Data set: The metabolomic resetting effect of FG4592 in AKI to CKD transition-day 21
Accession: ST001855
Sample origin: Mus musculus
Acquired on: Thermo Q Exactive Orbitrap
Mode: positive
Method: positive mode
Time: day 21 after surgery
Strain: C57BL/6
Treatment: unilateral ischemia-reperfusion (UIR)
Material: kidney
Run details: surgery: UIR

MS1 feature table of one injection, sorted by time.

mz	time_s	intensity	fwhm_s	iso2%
137.0	481	2.3e6	6	20
102.1	481	9.7e5	6	-
438.2	481	9.6e5	6	-
243.1	481	2.9e5	6	-
99.5	481	2.7e5	20	-
146.1	481	2.6e5	9	-
301.1	482	1.2e6	78	-
166.1	482	9.0e5	18	-
90.5	482	4.0e5	20	-
141.1	482	2.7e5	6	-
881.7	482	2.0e5	14	-
144.1	484	6.0e5	18	-
114.1	484	4.2e5	81	-
157.0	484	3.4e5	46	-
881.5	484	2.7e5	6	-
169.1	484	2.3e5	17	-
991.6	484	2.1e5	6	-
235.2	485	9.4e5	6	-
258.1	485	8.0e5	5	-
206.1	485	2.9e5	22	-
110.5	485	2.7e5	23	-
933.4	485	2.2e5	11	-
162.1	487	5.7e5	6	-
881.5	487	2.2e5	15	-
139.1	487	2.0e5	9	-
224.1	488	8.8e5	12	-
129.1	488	7.4e5	15	-
221.1	488	5.3e5	99	-
132.1	488	4.2e5	43	-
238.1	488	4.1e5	6	-
174.1	488	2.6e5	12	-
111.1	490	2.5e6	8	-
102.1	490	1.9e6	25	-
102.1	490	1.2e6	31	-
102.1	490	9.7e5	6	-
144.1	490	8.3e5	21	-
114.1	490	8.0e5	9	-
107.1	490	5.3e5	18	-
187.1	490	2.9e5	6	-
172.2	490	2.1e5	25	-
128.1	492	3.2e5	9	-
154.1	492	2.3e5	24	-
259.2	492	2.1e5	17	-
123.1	493	1.3e6	29	-
316.2	493	1.0e6	8	-
128.1	493	8.8e5	18	-
129.1	493	6.9e5	17	-
473.5	493	3.1e5	14	-
133.1	493	2.4e5	9	-
117.1	493	2.2e5	8	-
100.1	493	2.0e5	12	-
205.1	495	2.4e6	26	-
170.1	495	2.1e6	6	-
171.1	495	2.1e6	9	-
172.1	495	2.0e6	9	-
210.1	495	1.3e6	6	-
188.1	495	1.1e6	6	-
166.1	495	9.9e5	38	-
142.1	495	6.9e5	6	-
233.2	495	4.8e5	6	-
179.1	495	2.4e5	50	-
260.2	496	1.1e6	9	-
90.5	496	3.6e5	14	-
84.1	496	3.4e5	15	-
187.1	496	2.9e5	12	-
332.9	498	1.6e6	6	-
113.0	498	1.5e6	21	-
333.2	498	9.1e5	5	-
120.1	498	5.2e5	24	-
100.1	498	2.6e5	72	-
167.1	498	2.2e5	8	-
144.1	499	9.0e5	20	-
114.1	499	8.1e5	6	-
194.1	499	6.6e5	21	-
224.1	499	6.6e5	6	-
107.1	499	5.4e5	25	-
146.1	499	5.4e5	20	-
192.1	499	3.5e5	6	-
141.1	499	2.9e5	9	-
117.1	499	2.1e5	8	-
206.1	501	2.9e5	6	-
133.1	501	2.3e5	12	-
237.2	502	2.6e5	23	-
125.1	502	2.3e5	28	-
151.1	504	4.1e5	6	-
102.1	505	1.9e6	9	-
200.0	505	1.2e6	6	-
211.1	505	3.0e5	14	-
132.1	507	3.3e6	9	2
301.1	507	1.2e6	50	-
171.1	508	2.2e6	17	-
223.1	508	5.1e5	119	-
128.1	508	3.5e5	15	-
119.1	508	2.9e5	46	-
187.1	508	2.9e5	6	-
191.1	508	2.5e5	34	-
217.2	508	2.3e5	66	-
123.0	508	2.1e5	40	-
132.1	510	3.9e6	6	2
102.1	510	2.1e6	20	-
144.1	510	1.0e6	6	-
608.4	510	8.8e5	4	-
144.1	510	5.6e5	9	-
90.5	510	3.9e5	17	-
117.1	510	2.2e5	15	-
179.1	510	2.1e5	9	-
123.1	511	1.3e6	6	-
102.1	511	8.5e5	6	-
139.0	511	5.5e5	38	-
171.1	511	4.3e5	61	-
216.1	511	3.4e5	9	-
128.1	511	3.0e5	6	-
237.2	511	2.7e5	15	-
357.2	513	4.4e6	6	-
713.4	513	2.0e6	6	-
357.7	513	1.7e6	6	-
206.1	513	2.8e5	11	-
102.1	514	1.7e6	8	-
171.1	514	3.5e5	9	-
136.1	514	2.5e5	15	-
123.1	516	1.2e6	12	-
146.1	516	4.0e5	76	-
100.1	516	3.4e5	6	-
195.1	516	2.6e5	8	-
169.1	516	2.2e5	44	-
155.0	518	2.7e6	6	12
144.1	518	6.2e5	8	-
99.5	518	3.0e5	12	-
154.0	518	2.5e5	15	-
316.2	519	3.0e6	6	-
171.1	519	2.2e6	11	-
123.1	519	1.1e6	6	-
114.1	519	8.8e5	36	-
421.2	519	4.2e5	5	-
141.1	519	3.3e5	18	-
187.1	519	3.2e5	12	-
119.1	519	2.8e5	28	-
117.1	519	2.3e5	20	-
200.0	521	9.7e5	6	-
132.1	522	3.3e6	11	-
204.1	522	1.7e6	8	-
224.1	522	7.0e5	38	17
158.1	522	5.4e5	19	-
260.2	522	4.3e5	6	-
99.1	522	2.2e5	36	-
306.2	524	3.2e6	5	-
123.1	524	1.3e6	8	-
295.2	524	1.2e6	6	-
128.1	524	8.9e5	11	-
186.1	524	6.7e5	8	-
211.1	524	3.3e5	12	-
100.1	524	2.5e5	41	-
244.1	525	1.7e6	6	-
198.1	525	1.5e6	6	-
172.1	525	9.9e5	5	-
127.0	525	9.6e5	103	-
199.2	525	7.9e5	23	-
226.1	525	3.4e5	6	-
651.1	525	2.5e5	18	-
304.2	525	2.5e5	9	-
99.5	525	2.3e5	9	-
199.1	527	2.5e6	6	-
233.1	527	2.2e6	9	-
171.1	527	2.2e6	8	7
113.0	527	1.7e6	17	-
194.1	527	5.9e5	9	-
139.0	527	5.8e5	11	-
114.1	527	4.3e5	67	-
181.1	527	3.0e5	8	-
217.2	527	3.0e5	11	-
237.2	527	2.9e5	30	-
137.0	528	2.6e6	36	-
172.1	528	1.4e6	8	-
242.1	528	8.5e5	9	-
91.1	528	2.9e5	8	-
155.1	528	2.7e5	13	-
133.1	528	2.4e5	11	-
205.1	530	2.3e6	26	4
136.1	530	9.9e5	12	-
110.5	530	2.9e5	35	-
243.2	531	3.6e6	5	-
111.1	531	8.3e5	16	-
143.1	531	7.1e5	6	-
167.0	531	6.3e5	138	-
139.1	531	2.2e5	55	-
125.1	531	2.2e5	38	-
136.1	533	7.4e5	7	-
174.1	533	5.4e5	6	-
107.1	533	5.0e5	23	-
88.1	533	4.7e5	154	-
205.1	534	2.3e6	20	-
194.1	534	6.9e5	18	-
151.1	534	4.0e5	9	-
187.1	534	3.0e5	13	-
169.1	536	2.2e5	20	-
137.0	537	2.2e6	6	-
204.1	537	1.6e6	6	22
136.1	537	7.8e5	7	-
90.5	537	3.5e5	11	-
224.1	537	2.7e5	9	-
199.2	539	9.3e5	23	-
187.1	539	3.0e5	8	-
99.5	539	2.5e5	23	-
163.0	539	2.2e5	20	-
153.0	540	7.6e5	393	-
183.2	540	3.4e5	6	-
110.5	540	2.9e5	6	-
420.2	542	1.8e6	9	-
130.1	542	1.7e6	8	26
230.1	542	5.9e5	5	-
139.0	542	5.9e5	26	-
171.1	542	5.0e5	9	-
239.1	542	3.6e5	6	-
141.1	542	3.3e5	29	-
179.1	542	2.3e5	11	-
132.1	543	3.3e6	21	-
130.2	543	2.1e6	5	21
172.1	543	2.1e5	11	-
136.1	545	7.4e5	6	-
224.1	545	6.3e5	11	-
220.1	545	4.2e5	6	-
193.1	546	3.7e5	12	-
117.1	546	2.2e5	21	-
109.1	546	2.1e5	8	-
238.1	548	1.2e6	8	-
120.1	548	7.4e5	96	-
90.5	548	2.9e5	9	-
127.1	548	2.6e5	9	-
169.1	548	2.3e5	20	-
192.1	548	2.2e5	9	-
152.1	548	2.1e5	12	-
127.0	549	1.0e6	23	-
136.1	549	8.8e5	17	-
194.1	549	7.3e5	5	8
157.0	549	3.9e5	6	-
125.1	549	2.1e5	15	-
273.2	549	2.0e5	8	-
199.2	551	7.4e5	33	-
129.1	551	6.1e5	9	-
151.1	551	5.4e5	26	-
107.1	551	5.2e5	30	-
171.1	551	4.5e5	11	-
172.1	551	2.5e5	8	-
137.0	553	2.4e6	6	-
222.1	553	5.1e5	8	-
123.1	554	1.2e6	15	-
219.2	554	3.8e5	6	-
154.0	554	2.2e5	37	-
755.0	554	2.1e5	18	-
113.0	556	1.6e6	21	-
151.1	556	4.6e5	8	-
132.1	557	3.2e6	15	-
127.0	557	9.5e5	10	-
128.1	557	9.5e5	10	-
194.1	557	7.8e5	10	-
139.0	557	7.5e5	32	-
224.1	557	7.3e5	59	-
110.5	557	3.3e5	9	-
141.1	557	3.2e5	6	-
187.1	559	3.7e5	21	-
112.0	559	3.7e5	87	-
220.1	559	2.9e5	6	-
169.1	559	2.2e5	9	-
281.2	560	3.6e5	117	-
140.1	560	2.5e5	7	-
163.0	560	2.2e5	23	-
205.1	561	2.2e6	18	-
200.0	561	1.1e6	6	-
114.1	561	1.1e6	29	-
129.1	561	5.8e5	10	-
131.1	561	4.8e5	7	-
128.1	561	3.6e5	17	-
200.1	561	3.4e5	6	-
299.2	561	2.4e5	6	-
146.1	563	4.8e5	29	-
140.0	563	3.4e5	6	-
185.1	563	2.6e5	222	-
169.1	563	2.2e5	24	-
361.1	564	2.2e6	5	-
171.1	564	2.1e6	17	-
123.1	564	1.2e6	9	-
109.1	564	8.1e5	6	-
194.1	564	7.9e5	18	-
219.2	564	5.2e5	5	-
129.1	564	5.1e5	6	-
114.1	564	4.2e5	68	-
208.1	564	3.9e5	6	-
138.1	564	3.7e5	9	-
119.1	564	2.9e5	21	-
183.0	566	8.5e5	9	-
218.1	566	5.1e5	5	-
200.1	566	2.3e5	6	-
111.1	568	7.5e5	30	-
171.1	568	3.7e5	9	-
226.1	568	3.6e5	8	-
110.0	569	3.1e6	6	-
205.1	569	2.1e6	9	-
123.1	569	1.3e6	9	-
144.1	569	9.2e5	6	-
165.1	569	6.7e5	6	-
170.1	569	4.5e5	6	-
245.1	569	3.6e5	9	-
90.5	569	3.5e5	17	-
220.1	569	3.1e5	14	-
191.1	569	2.8e5	6	-
99.5	569	2.2e5	19	-
137.0	571	2.6e6	30	-
171.1	571	2.3e6	6	16
239.1	571	2.2e6	6	-
217.1	571	1.7e6	6	-
127.0	571	1.0e6	56	-
199.2	571	7.6e5	27	-
238.1	571	6.0e5	5	-
129.1	571	5.4e5	8	-
150.1	571	3.5e5	128	-
110.5	571	3.3e5	20	-
150.1	571	2.6e5	8	-
125.1	571	2.3e5	30	-
150.0	572	1.8e6	361	-
116.1	572	1.7e6	136	-
144.1	572	1.0e6	15	-
88.1	572	5.3e5	63	-
151.1	572	5.3e5	27	-
132.1	572	4.2e5	14	-
141.1	572	3.7e5	17	-
100.1	574	2.6e5	9	-
153.1	574	2.1e5	235	-
190.0	575	2.7e6	120	-
123.1	575	1.2e6	9	-
144.1	575	6.2e5	15	-
186.1	575	3.5e5	8	-
133.1	575	2.5e5	21	-
171.1	577	2.2e6	6	-
136.1	577	1.0e6	23	-
128.1	577	9.4e5	98	-
112.0	577	4.5e5	18	-
135.0	577	2.7e5	9	-
154.1	577	2.6e5	9	-
243.1	578	3.7e6	4	-
155.0	578	3.3e6	6	-
190.1	578	2.2e6	4	-
113.0	578	1.6e6	38	-
102.1	578	1.1e6	126	-
102.1	578	8.9e5	6	-
107.1	578	5.0e5	15	-
157.0	578	3.7e5	15	-
200.2	578	3.5e5	4	-
240.2	578	3.1e5	15	-
190.1	578	3.0e5	9	-
167.1	578	2.9e5	208	-
230.1	578	2.9e5	4	-
137.1	578	2.4e5	38	-
199.2	580	9.5e5	24	-
237.2	580	2.6e5	15	-
206.1	581	2.9e6	6	-
174.2	581	1.5e6	6	-
150.1	581	3.7e5	7	-
110.5	581	2.9e5	9	-
199.0	581	2.3e5	202	-
130.1	583	6.4e5	26	-
129.1	583	6.0e5	12	-
146.1	583	5.0e5	41	-
197.1	583	3.8e5	24	-
141.1	583	3.2e5	9	-
172.1	583	2.4e5	33	-
301.1	584	1.1e6	112	-
144.1	584	1.0e6	6	-
200.0	584	9.9e5	10	-
127.1	584	5.4e5	6	-
187.1	584	3.6e5	24	-
138.1	584	3.4e5	4	-
123.1	585	1.1e6	7	-
199.2	587	7.6e5	18	-
206.1	587	3.0e5	14	-
123.1	588	1.2e6	21	-
391.3	588	7.9e5	157	-
163.1	588	3.1e5	8	-
200.1	588	2.3e5	8	-
185.1	588	2.2e5	10	-
284.2	590	1.4e6	9	-
139.0	590	7.1e5	26	-
179.1	590	6.7e5	6	19
107.1	590	5.2e5	8	-
193.0	590	5.0e5	149	-
238.1	590	4.5e5	6	-
232.2	590	3.8e5	8	-
141.1	590	3.5e5	15	-
187.1	590	2.9e5	11	-
125.1	590	2.5e5	19	-
154.1	590	2.3e5	44	-
236.2	592	2.3e6	5	-
101.1	592	1.8e6	27	-
136.1	592	1.0e6	26	-
129.1	592	5.8e5	9	-
146.1	592	5.5e5	22	-
132.1	593	2.8e6	6	-
137.0	593	2.4e6	24	-
171.1	593	2.2e6	18	-
199.2	593	7.8e5	26	-
111.1	593	7.1e5	6	-
